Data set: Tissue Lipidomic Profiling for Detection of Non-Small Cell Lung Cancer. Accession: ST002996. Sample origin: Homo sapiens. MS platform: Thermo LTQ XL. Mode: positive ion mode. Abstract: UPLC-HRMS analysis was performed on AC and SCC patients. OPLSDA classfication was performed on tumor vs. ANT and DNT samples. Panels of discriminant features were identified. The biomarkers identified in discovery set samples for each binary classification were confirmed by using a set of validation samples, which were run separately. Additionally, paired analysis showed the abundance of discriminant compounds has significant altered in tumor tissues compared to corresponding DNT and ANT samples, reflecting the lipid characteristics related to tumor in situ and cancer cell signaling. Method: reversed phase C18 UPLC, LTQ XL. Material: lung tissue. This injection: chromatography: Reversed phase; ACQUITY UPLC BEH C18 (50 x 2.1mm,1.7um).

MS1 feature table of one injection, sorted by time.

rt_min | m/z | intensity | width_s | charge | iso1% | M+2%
14.38 | 831.691 | 1.8e5 | 9 | 1 | 33 | 9
14.38 | 813.681 | 1.2e5 | 9 | 1 | 38 | 12
14.42 | 84.080 | 6.4e5 | 9 | - | - | -
14.42 | 773.649 | 1.7e5 | 9 | 1 | 39 | 8
14.45 | 59.060 | 4.9e5 | 14 | - | - | -
14.45 | 61.064 | 2.9e5 | 14 | 1 | 2 | -
14.49 | 662.571 | 2.8e6 | 11 | 1 | 46 | 5
14.49 | 84.080 | 7.2e5 | 14 | - | - | -
14.49 | 64.015 | 5.6e5 | 18 | - | - | -
14.49 | 748.618 | 2.4e5 | 9 | 1 | 32 | 6
14.49 | 667.524 | 2.2e5 | 9 | 1 | 31 | 6
14.53 | 612.553 | 3.8e5 | 9 | 1 | 21 | -
14.53 | 61.064 | 2.8e5 | 16 | - | - | -
14.64 | 638.570 | 7.8e5 | 9 | 1 | 23 | 3
14.64 | 730.573 | 7.5e5 | 11 | 1 | 29 | 4
14.64 | 643.523 | 6.7e4 | 7 | 1 | 51 | -
14.68 | 102.127 | 7.0e5 | 18 | - | - | -
14.68 | 59.060 | 4.4e5 | 7 | 1 | 3 | -
14.72 | 59.060 | 1.0e6 | 7 | 1 | 1 | -
14.72 | 103.111 | 2.5e5 | 29 | - | - | -
14.72 | 835.661 | 6.4e4 | 18 | 1 | 53 | -
14.72 | 813.644 | 6.1e4 | 13 | 1 | 53 | -
14.76 | 813.683 | 1.2e7 | 11 | 1 | 52 | 13
14.76 | 121.122 | 1.1e6 | 32 | - | - | -
14.76 | 84.080 | 7.8e5 | 14 | - | - | -
14.76 | 90.411 | 7.1e5 | 9 | - | - | -
14.76 | 102.091 | 5.1e5 | 34 | - | - | -
14.76 | 61.064 | 4.7e5 | 11 | - | - | -
14.76 | 90.522 | 3.6e5 | 11 | - | - | -
14.76 | 90.633 | 7.0e4 | 7 | - | - | -
14.79 | 79.074 | 8.3e4 | 52 | - | - | -
14.79 | 647.454 | 7.3e4 | 11 | 1 | 43 | -
14.83 | 787.668 | 5.0e6 | 11 | 1 | 49 | 8
14.83 | 59.060 | 9.6e5 | 16 | 1 | 1 | -
14.83 | 646.610 | 3.1e5 | 9 | 1 | 28 | 5
14.83 | 78.090 | 2.9e5 | 52 | - | - | -
14.83 | 87.520 | 2.8e5 | 11 | - | - | -
14.83 | 87.631 | 1.2e5 | 7 | - | - | -
14.83 | 839.693 | 7.5e4 | 11 | 1 | 48 | -
14.87 | 84.080 | 7.3e5 | 7 | - | - | -
